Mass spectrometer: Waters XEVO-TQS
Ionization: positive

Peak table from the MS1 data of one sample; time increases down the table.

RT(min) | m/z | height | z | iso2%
9.01 | 365.129 | 5.9e6 | - | -
9.04 | 251.952 | 1.4e7 | - | -
9.04 | 241.112 | 6.1e6 | - | -
9.04 | 347.296 | 5.1e6 | - | -
9.04 | 498.838 | 4.7e6 | - | -
9.07 | 142.102 | 8.4e6 | - | -
9.07 | 350.951 | 8.1e6 | - | -
9.07 | 141.535 | 7.4e6 | - | -
9.07 | 212.311 | 4.6e6 | - | -
9.11 | 141.850 | 9.2e6 | - | -
9.11 | 114.307 | 5.5e6 | - | -
9.11 | 327.951 | 5.1e6 | - | -
9.11 | 172.985 | 5.1e6 | - | -
9.11 | 328.266 | 5.0e6 | - | -
9.11 | 327.762 | 4.8e6 | - | -
9.14 | 388.885 | 5.9e6 | - | -
9.14 | 460.970 | 4.7e6 | - | -
9.14 | 461.096 | 4.4e6 | - | -
9.14 | 429.969 | 4.2e6 | - | -
9.17 | 183.006 | 1.0e7 | - | -
9.17 | 173.048 | 4.5e6 | - | -
9.24 | 351.014 | 7.9e6 | - | -
9.24 | 351.203 | 7.5e6 | - | -
9.24 | 351.266 | 7.3e6 | - | -
9.24 | 350.510 | 5.7e6 | - | -
9.24 | 241.238 | 5.5e6 | - | -
9.24 | 240.860 | 5.0e6 | - | -
9.28 | 347.359 | 5.0e6 | - | -
9.28 | 401.740 | 4.6e6 | - | -
9.31 | 183.069 | 9.8e6 | - | -
9.31 | 279.365 | 4.1e6 | - | -
9.41 | 160.254 | 8.9e6 | - | -
9.41 | 141.724 | 8.3e6 | - | -
9.41 | 141.787 | 8.3e6 | - | -
9.41 | 160.128 | 7.8e6 | - | -
9.41 | 182.502 | 7.3e6 | - | -
9.41 | 125.967 | 4.8e6 | - | -
9.41 | 327.762 | 4.1e6 | - | -
9.44 | 351.329 | 6.2e6 | - | -
9.44 | 409.553 | 4.9e6 | - | -
9.44 | 498.649 | 4.8e6 | - | -
9.44 | 389.578 | 4.0e6 | - | -
9.48 | 113.613 | 5.6e6 | - | -
9.48 | 182.439 | 5.4e6 | - | -
9.48 | 363.491 | 5.2e6 | - | -
9.51 | 183.132 | 9.3e6 | - | -
9.51 | 498.838 | 5.1e6 | - | -
9.51 | 498.586 | 4.8e6 | - | -
9.51 | 499.279 | 4.2e6 | - | -
9.51 | 268.652 | 4.0e6 | - | -
9.54 | 499.027 | 4.9e6 | - | -
9.54 | 363.554 | 4.3e6 | - | -
9.58 | 373.762 | 4.9e6 | - | -
9.58 | 241.427 | 4.3e6 | - | -
9.58 | 461.159 | 4.0e6 | - | -
9.61 | 91.364 | 3.9e6 | - | -
9.64 | 183.258 | 7.1e6 | - | -
9.68 | 240.923 | 4.9e6 | - | -
9.68 | 499.216 | 4.6e6 | - | -
9.68 | 328.077 | 4.5e6 | - | -
9.68 | 500.098 | 4.4e6 | - | -
9.68 | 183.321 | 3.8e6 | - | -
9.74 | 346.792 | 4.2e6 | - | -
9.78 | 401.740 | 4.2e6 | - | -
9.78 | 460.970 | 4.1e6 | - | -
9.78 | 351.392 | 4.0e6 | - | -
9.81 | 346.855 | 4.4e6 | - | -
9.81 | 141.409 | 4.4e6 | - | -
9.81 | 430.536 | 3.7e6 | - | -
9.84 | 389.389 | 4.3e6 | - | -
9.88 | 351.077 | 7.4e6 | - | -
9.91 | 350.888 | 8.2e6 | - | -
9.91 | 113.740 | 6.3e6 | - | -
9.91 | 350.447 | 4.7e6 | - | -
9.91 | 317.049 | 4.1e6 | - | -
9.94 | 388.948 | 4.2e6 | - | -
9.94 | 374.581 | 4.0e6 | - | -
9.94 | 172.796 | 3.4e6 | - | -
9.98 | 430.284 | 4.7e6 | - | -
10.01 | 365.003 | 5.8e6 | - | -
10.01 | 364.436 | 4.3e6 | - | -
10.01 | 461.159 | 4.2e6 | - | -
10.04 | 364.877 | 5.3e6 | - | -
10.04 | 353.031 | 4.0e6 | - | -
10.08 | 172.985 | 4.2e6 | - | -
10.08 | 430.158 | 4.2e6 | - | -
10.08 | 318.309 | 3.9e6 | - | -
10.11 | 182.880 | 1.0e7 | - | -
10.11 | 327.699 | 4.6e6 | - | -
10.11 | 183.321 | 4.5e6 | - | -
10.11 | 430.347 | 3.7e6 | - | -
10.14 | 350.636 | 6.6e6 | - | -
10.14 | 328.266 | 4.6e6 | - | -
10.14 | 353.094 | 4.4e6 | - | -
10.14 | 240.734 | 4.3e6 | - | -
10.18 | 251.763 | 3.7e6 | - | -
10.18 | 460.970 | 3.3e6 | - | -
10.18 | 389.578 | 3.2e6 | - | -
10.21 | 498.586 | 3.9e6 | - | -
10.21 | 352.842 | 3.9e6 | - | -
